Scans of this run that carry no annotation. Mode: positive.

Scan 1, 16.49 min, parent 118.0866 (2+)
55.0552 15
71.0499 32
72.0816 89
75.5378 6
78.8833 6
82.0660 14
82.3929 6
86.2176 6
100.0763 78
118.0865 100

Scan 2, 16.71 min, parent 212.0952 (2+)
58.0660 5
59.0500 1
72.0815 4
81.8179 1
88.0764 1
90.0919 3
123.0115 3
168.0692 1
212.0953 100

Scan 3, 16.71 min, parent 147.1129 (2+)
72.1560 6
75.2695 7
78.5762 6
82.2314 6
84.0815 100
129.1025 22
130.0867 53
132.0948 6
147.1131 6
154.0703 7

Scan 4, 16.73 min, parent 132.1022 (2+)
78.5097 7
85.8084 6
86.0971 100
86.3620 8
89.8428 7
96.0815 7
98.8152 6
103.8213 6
114.0917 18
132.1022 50

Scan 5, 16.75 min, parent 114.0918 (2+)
69.0706 5
69.7559 1
72.6911 2
75.8155 2
79.0550 7
79.1459 1
94.9300 2
96.0812 5
97.0657 2
114.0917 100

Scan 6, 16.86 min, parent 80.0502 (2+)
53.0395 2
80.0502 100

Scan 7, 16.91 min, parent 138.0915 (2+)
78.8062 9
78.9438 7
78.9671 7
82.3437 7
82.5834 7
96.2254 6
103.0548 8
109.8239 7
121.0650 100
154.3655 8

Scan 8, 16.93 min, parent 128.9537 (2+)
62.9825 22
76.0162 2
77.7637 2
77.9375 2
79.1967 3
82.7167 3
82.8221 3
84.0815 25
111.0921 3
128.9537 100

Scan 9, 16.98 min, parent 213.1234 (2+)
79.3550 2
79.4409 2
86.3623 2
88.0765 2
107.8767 2
108.0686 10
122.0846 2
123.0919 43
155.0007 2
213.1237 100

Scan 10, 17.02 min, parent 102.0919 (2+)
56.0504 17
67.0556 2
69.7689 2
72.7486 3
72.7601 2
75.9529 2
77.9406 2
79.2110 3
84.0815 100
102.0919 83

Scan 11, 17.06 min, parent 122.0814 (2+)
58.0660 8
60.0452 8
68.0504 23
69.0343 26
81.0453 8
86.0606 31
87.0449 11
104.0711 75
105.0548 7
122.0813 100

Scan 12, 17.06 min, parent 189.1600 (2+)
56.0504 2
60.0816 36
67.0551 9
70.6905 2
72.6242 2
84.0815 91
107.8716 2
128.3028 2
130.0864 67
189.1599 100

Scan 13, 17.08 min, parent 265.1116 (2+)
81.0454 12
122.0715 100
144.0478 29
265.1131 6

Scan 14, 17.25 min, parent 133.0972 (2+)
58.9319 3
64.4127 3
70.0659 100
72.7824 3
76.1481 2
77.9380 2
79.3249 3
79.4394 3
115.0874 4
116.0711 34

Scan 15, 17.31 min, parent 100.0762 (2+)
55.0551 3
56.0504 3
72.0815 4
78.7673 4
78.8109 3
82.0658 69
82.3064 3
83.0863 8
100.0762 100
107.8791 3

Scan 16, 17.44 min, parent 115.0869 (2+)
70.0660 100
97.0763 6
115.0869 24

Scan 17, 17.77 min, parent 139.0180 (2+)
56.9657 100
64.4140 25
70.6947 31
75.6217 26
78.7925 27
78.9802 28
79.0430 26
86.3617 34
100.4510 26
154.4501 39

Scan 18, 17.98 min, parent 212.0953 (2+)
58.0660 4
59.0500 1
72.0816 4
88.0764 1
90.0920 3
123.0112 2
168.0692 1
212.0953 100

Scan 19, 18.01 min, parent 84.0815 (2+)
67.0550 3
69.7430 2
72.6603 2
72.6772 1
72.6818 2
75.8057 2
79.1354 1
79.1407 3
82.0657 3
84.0815 100

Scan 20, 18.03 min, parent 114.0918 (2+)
68.0504 1
69.0707 5
79.0550 8
79.2990 1
86.3610 2
86.6752 1
86.6807 1
96.0815 6
97.0656 1
114.0917 100

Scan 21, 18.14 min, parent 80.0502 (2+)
53.0394 1
80.0502 100

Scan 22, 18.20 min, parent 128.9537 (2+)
58.9321 2
62.9825 24
72.7990 3
75.9300 3
79.3805 2
79.4129 3
82.9504 2
82.9788 3
95.2291 2
128.9537 100

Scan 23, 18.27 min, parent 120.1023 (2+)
67.0551 34
72.8976 14
76.0347 13
79.3732 13
79.3784 13
84.0814 35
85.0655 100
86.7580 13
102.0917 38
120.1024 51

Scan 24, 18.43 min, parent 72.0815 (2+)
55.0551 1
69.7363 1
72.0815 100
86.3595 1
86.4914 1

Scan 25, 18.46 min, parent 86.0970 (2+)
58.0662 1
69.0707 6
69.4487 1
69.5205 1
72.5158 1
77.9386 1
78.8805 1
78.8944 1
86.0970 100
96.2212 1

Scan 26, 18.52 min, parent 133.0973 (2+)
70.0659 100
78.5819 4
78.5866 4
78.6118 4
82.1151 3
85.8868 4
85.9149 5
94.2924 3
115.0872 5
116.0708 42

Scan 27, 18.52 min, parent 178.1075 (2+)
79.0548 29
80.0503 7
81.0343 11
83.0499 8
97.0655 13
125.0599 28
143.0701 33
160.0970 13
161.0814 7
178.1075 100

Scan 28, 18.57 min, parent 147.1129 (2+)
70.0659 100
75.6378 6
78.9112 5
78.9597 5
78.9645 5
82.4749 5
82.5114 5
130.0863 59
132.3575 6
154.3828 5

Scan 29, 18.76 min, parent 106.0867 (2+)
69.7968 9
70.0659 44
71.0499 100
77.9412 9
79.1975 9
82.7565 9
86.5614 9
86.6755 8
88.0763 26
106.0869 59

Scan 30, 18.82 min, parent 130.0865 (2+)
70.0659 100
84.0815 6
130.0865 48

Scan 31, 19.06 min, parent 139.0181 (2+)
54.1205 24
56.9658 100
77.9333 26
78.7407 20
78.7584 22
82.0794 22
86.1172 23
86.3525 21
94.2986 20
133.0991 24

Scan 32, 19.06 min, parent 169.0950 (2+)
72.5417 5
75.6598 6
77.9368 5
78.9885 5
82.5359 5
128.9538 6
134.0602 28
152.0704 73
154.3925 5
169.0952 100

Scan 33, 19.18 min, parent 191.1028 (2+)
56.0504 6
67.0550 2
84.0814 100
129.1022 5
130.0863 74
147.1127 29
160.0757 22
191.1020 9

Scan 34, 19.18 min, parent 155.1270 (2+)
60.0576 3
90.0952 100
137.1036 51
155.1272 13

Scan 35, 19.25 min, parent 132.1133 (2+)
55.0551 12
72.0815 47
73.0452 7
76.1391 6
77.9422 7
84.0813 12
86.0970 78
86.3597 6
98.0605 67
115.0870 100

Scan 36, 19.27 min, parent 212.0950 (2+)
58.0660 5
59.0500 1
72.0816 4
88.0765 1
90.0920 3
123.0111 3
168.0691 1
212.0953 100

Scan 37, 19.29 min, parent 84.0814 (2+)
55.0551 2
56.0503 16
67.0549 2
69.0582 1
79.0938 1
84.0815 100

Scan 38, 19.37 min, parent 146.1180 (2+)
67.0550 14
75.8677 5
75.8796 5
91.0548 18
93.0705 46
95.0497 7
105.0453 5
111.0807 40
129.0914 14
146.1176 100

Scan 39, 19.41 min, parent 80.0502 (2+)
53.0395 1
80.0502 100

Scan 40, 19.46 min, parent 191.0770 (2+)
56.0502 2
84.0814 86
86.3595 2
107.8760 2
128.0713 2
129.1023 7
130.0864 64
147.1131 27
160.0755 16
191.0768 100

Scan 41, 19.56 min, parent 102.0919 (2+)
56.0504 4
57.0707 11
67.0551 25
75.3902 3
78.5187 3
78.6263 3
78.6776 4
84.0815 92
85.0656 70
102.0918 100

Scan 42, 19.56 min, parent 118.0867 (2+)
55.0553 21
72.0816 100
72.4357 7
78.9505 7
78.9626 7
79.0463 7
79.0974 8
82.0660 11
100.0765 9
118.0864 65

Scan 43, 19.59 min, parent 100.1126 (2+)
55.0552 56
56.0504 6
72.8526 6
72.8656 6
72.8704 8
76.0062 7
82.0657 6
82.9106 6
83.0863 100
100.1128 28

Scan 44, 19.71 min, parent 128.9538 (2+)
62.9826 15
67.1066 3
72.8150 3
79.2885 5
82.8693 3
83.0689 3
84.0816 23
86.6596 3
96.2200 3
128.9538 100

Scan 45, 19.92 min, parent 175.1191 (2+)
60.0565 33
70.0659 76
72.0817 2
75.8385 2
112.0872 2
116.0710 30
130.0977 14
157.1084 2
158.0926 14
175.1191 100

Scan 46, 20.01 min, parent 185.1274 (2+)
64.0509 32
75.0764 78
77.9345 2
79.1952 3
107.8698 3
122.0847 27
138.1052 10
167.1036 10
167.1178 3
185.1272 100

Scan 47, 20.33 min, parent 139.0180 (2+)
56.9658 100
76.0685 24
76.0749 24
79.3385 26
79.3717 28
86.7491 26
86.8008 23
86.8083 28
86.8369 23
107.8701 24

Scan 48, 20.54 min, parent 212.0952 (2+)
58.0660 6
59.0501 1
72.0815 4
88.0764 1
90.0919 3
123.0114 4
168.0692 1
212.0952 100

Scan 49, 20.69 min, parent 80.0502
53.0394 1
80.0502 100

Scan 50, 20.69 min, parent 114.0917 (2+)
55.0551 2
68.0503 1
69.0707 5
78.7167 1
78.8107 1
79.0550 7
96.0813 5
96.2173 1
109.4452 1
114.0917 100

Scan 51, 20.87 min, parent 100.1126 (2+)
55.0551 54
56.0504 6
64.4146 5
74.9439 5
74.9678 5
78.2395 9
81.7525 5
83.0862 100
85.5129 6
100.1125 35

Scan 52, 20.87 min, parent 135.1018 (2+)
58.9353 23
72.2696 21
73.0656 100
75.3754 24
77.9444 22
78.5731 23
85.9777 24
107.8778 22
132.0906 22
154.0782 21

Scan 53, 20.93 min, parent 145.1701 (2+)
70.6946 6
72.5939 5
75.7844 5
75.9092 6
77.9404 7
79.2489 5
82.6162 6
86.0971 100
145.1701 8
154.7237 5

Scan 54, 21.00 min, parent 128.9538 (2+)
58.9336 2
62.9825 18
64.4136 2
75.7363 2
75.8106 2
79.2076 2
86.5392 2
90.5449 2
107.8740 2
128.9537 100

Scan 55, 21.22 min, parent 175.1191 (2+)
60.0564 32
70.0660 84
79.1103 3
86.3582 3
86.4322 3
96.2195 3
116.0710 29
130.0975 13
158.0921 18
175.1190 100

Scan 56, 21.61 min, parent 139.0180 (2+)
56.9656 100
72.6173 31
72.6416 27
72.6457 28
79.0673 33
79.0950 27
79.0998 35
86.4482 33
90.4824 28
154.6705 29

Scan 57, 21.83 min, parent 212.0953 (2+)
58.0660 5
59.0500 1
72.0815 4
88.0764 1
90.0919 3
123.0113 3
168.0687 1
212.0952 100

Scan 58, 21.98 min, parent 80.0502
53.0395 2
80.0502 100

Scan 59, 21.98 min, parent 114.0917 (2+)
69.0706 6
69.5634 1
69.5831 1
75.6296 1
78.9330 2
78.9560 2
79.0551 7
86.2961 2
96.0812 5
114.0917 100

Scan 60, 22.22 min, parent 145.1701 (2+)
58.9332 5
60.0819 7
70.6922 5
75.9560 6
79.1861 4
79.2965 5
86.0971 100
86.4360 5
145.1706 18
154.7775 5

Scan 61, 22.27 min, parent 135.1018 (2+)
70.6948 33
72.7081 39
72.7897 30
73.0657 100
75.8340 31
75.8657 33
79.1660 33
86.5250 32
107.8788 50
154.7550 39

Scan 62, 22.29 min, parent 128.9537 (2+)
62.9825 18
72.5042 2
72.5092 2
75.5351 2
75.6214 2
78.8993 2
78.9486 2
86.2986 2
90.3297 2
128.9537 100

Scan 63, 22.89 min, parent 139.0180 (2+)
56.9656 100
69.8511 18
72.7926 19
79.1914 16
79.2425 16
79.2868 17
86.3635 19
90.6885 16
95.0602 17
121.7872 15

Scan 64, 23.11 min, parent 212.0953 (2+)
58.0660 5
59.0499 1
70.0657 1
72.0816 4
88.0764 1
90.0919 4
123.0114 4
168.0693 1
212.0952 100

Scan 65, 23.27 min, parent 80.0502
53.0395 1
80.0502 100

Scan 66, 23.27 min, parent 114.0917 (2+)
69.0706 8
75.5382 1
75.7550 1
79.0548 6
86.0600 1
86.1285 1
87.3044 1
96.0813 5
97.0655 2
114.0917 100

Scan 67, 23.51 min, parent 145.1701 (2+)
60.0816 16
69.0705 5
69.7896 6
72.7281 6
75.8560 5
79.1900 5
79.2544 6
86.0971 100
145.1704 13
154.7562 5

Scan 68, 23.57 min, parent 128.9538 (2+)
62.9826 18
75.3261 2
78.6106 2
78.6358 3
78.6409 2
85.9506 2
85.9569 2
94.3355 2
107.8750 2
128.9538 100

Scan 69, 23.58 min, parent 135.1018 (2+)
64.4075 27
72.5096 26
72.5413 26
73.0656 100
75.6291 26
78.9889 31
89.0607 25
94.6757 25
132.2607 25
154.2669 42

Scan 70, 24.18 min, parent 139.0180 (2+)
56.9657 100
58.9293 19
72.6964 16
75.8609 21
79.1521 20
79.2770 18
79.2918 19
95.1022 19
131.3704 16
132.6889 17

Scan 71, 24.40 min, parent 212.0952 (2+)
58.0660 6
59.0500 1
72.0815 4
88.0762 2
90.0921 2
123.0113 3
168.0685 2
212.0952 100

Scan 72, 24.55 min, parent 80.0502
53.0394 1
80.0502 100

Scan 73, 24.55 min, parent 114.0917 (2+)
69.0707 6
69.5052 1
72.5778 1
75.5430 1
78.8283 2
78.8615 1
79.0003 1
79.0548 8
96.0815 6
114.0917 100

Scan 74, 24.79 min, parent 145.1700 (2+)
60.0817 7
69.6065 6
72.4769 4
72.5369 5
75.6051 6
75.6202 5
75.6567 5
86.0971 100
86.3310 5
145.1690 10

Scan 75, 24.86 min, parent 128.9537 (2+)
62.9826 20
72.7551 2
72.7697 2
72.7742 2
75.9057 2
75.9100 2
79.2157 2
79.2211 2
107.8749 2
128.9536 100

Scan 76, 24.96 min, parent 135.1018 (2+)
69.8339 19
72.7758 26
73.0654 100
79.2335 20
79.2415 26
79.2791 19
79.2840 20
82.8049 20
86.6090 21
107.8820 32

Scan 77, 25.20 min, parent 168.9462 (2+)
62.9827 2
79.2247 2
128.9537 100
134.0605 6
152.0710 11

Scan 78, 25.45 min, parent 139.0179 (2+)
56.9658 100
61.8595 24
69.5874 29
72.4906 26
72.5183 29
72.5380 26
72.5423 27
75.6383 29
78.9114 30
78.9639 35

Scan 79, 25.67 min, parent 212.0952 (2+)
58.0660 5
59.0501 1
72.0816 4
72.7660 1
88.0764 1
90.0919 4
123.0113 4
168.0696 1
212.0952 100

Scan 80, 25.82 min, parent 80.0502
53.0394 1
80.0502 100

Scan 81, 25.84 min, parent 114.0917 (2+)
69.0709 7
75.8311 1
77.9391 1
79.0550 6
79.1633 1
79.1824 1
86.3573 1
96.0812 6
97.0655 1
114.0917 100

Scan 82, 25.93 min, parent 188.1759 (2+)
69.8312 2
72.0452 2
72.0816 100
100.0762 62
117.1026 18
171.1492 53
188.1759 58

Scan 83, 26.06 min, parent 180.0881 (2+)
56.9656 6
97.9916 5
121.0399 12
146.0349 15
163.0615 100

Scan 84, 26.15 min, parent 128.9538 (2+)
61.9749 2
62.9826 19
75.9201 1
128.9537 100

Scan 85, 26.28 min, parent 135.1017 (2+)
72.3399 33
72.3565 32
73.0653 100
75.4513 32
75.5003 42
75.5985 31
78.7675 38
78.8201 32
82.3369 32
154.1212 33

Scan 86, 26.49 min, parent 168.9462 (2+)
62.9827 4
128.9537 100
152.0710 8

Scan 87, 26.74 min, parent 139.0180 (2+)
56.9658 100
72.8020 49
75.9317 65
77.9396 52
79.2391 51
79.2724 68
82.8337 50
86.6453 54
95.0605 63
154.8228 72

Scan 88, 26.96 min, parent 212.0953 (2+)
58.0660 6
72.0816 5
88.0763 1
90.0920 3
123.0116 3
212.0953 100

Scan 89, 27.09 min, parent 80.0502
53.0395 1
80.0502 100

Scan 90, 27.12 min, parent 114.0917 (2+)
69.0707 5
69.5077 1
72.4875 1
75.5460 2
75.5769 1
78.9264 1
79.0550 7
86.2701 1
96.0814 2
114.0918 100

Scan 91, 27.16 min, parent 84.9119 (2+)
84.9119 100

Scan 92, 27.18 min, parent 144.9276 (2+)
62.9299 48
69.7663 7
69.7702 9
75.8355 9
79.1640 9
82.7221 9
86.0971 86
86.5253 9
121.9663 100
144.9275 99

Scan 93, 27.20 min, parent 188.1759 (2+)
69.7495 4
69.8309 4
72.0816 100
79.2124 5
100.0763 62
117.1028 20
132.5546 4
154.6134 4
171.1493 42
188.1755 55

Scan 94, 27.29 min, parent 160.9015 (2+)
69.5764 2
72.4773 2
72.5258 2
75.6136 2
75.6194 2
78.9461 2
78.9714 2
86.2815 2
107.8738 1
160.9015 100

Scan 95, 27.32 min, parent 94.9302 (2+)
72.2373 2
72.2882 2
75.2977 2
75.3419 2
78.6092 3
78.6514 2
78.7084 3
78.7138 2
86.3555 2
94.9301 100

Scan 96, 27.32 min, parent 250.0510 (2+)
71.7986 3
71.9056 3
85.4330 3
86.3566 4
103.6971 3
107.8692 3
132.4759 4
154.5151 3
160.9670 39
250.0512 100

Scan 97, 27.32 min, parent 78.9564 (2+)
52.3068 10
69.1611 11
69.6837 11
70.5796 11
72.4337 12
78.9565 100
86.3571 12
88.8487 11
99.3460 12

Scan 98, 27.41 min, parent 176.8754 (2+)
176.8755 100

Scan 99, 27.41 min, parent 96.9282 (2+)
69.0107 5
70.6911 5
75.0065 5
75.0732 5
78.3361 7
78.3420 8
81.8554 5
81.8623 5
96.9282 100
107.8689 6

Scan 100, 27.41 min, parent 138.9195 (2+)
54.1273 13
56.9656 26
77.9423 14
78.2143 13
78.2604 12
81.5107 14
85.4880 15
94.9301 100
96.2272 14
132.2971 13

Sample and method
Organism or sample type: Homo sapiens
MS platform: Thermo Q Exactive HF hybrid Orbitrap
Clinical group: peanut allergic
Material: feces
Run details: chromatography: HILIC; SeQuant ZIC-pHILIC (150 x 2.1 mm,5um); allergic infant: Allergic 8 yrs
Data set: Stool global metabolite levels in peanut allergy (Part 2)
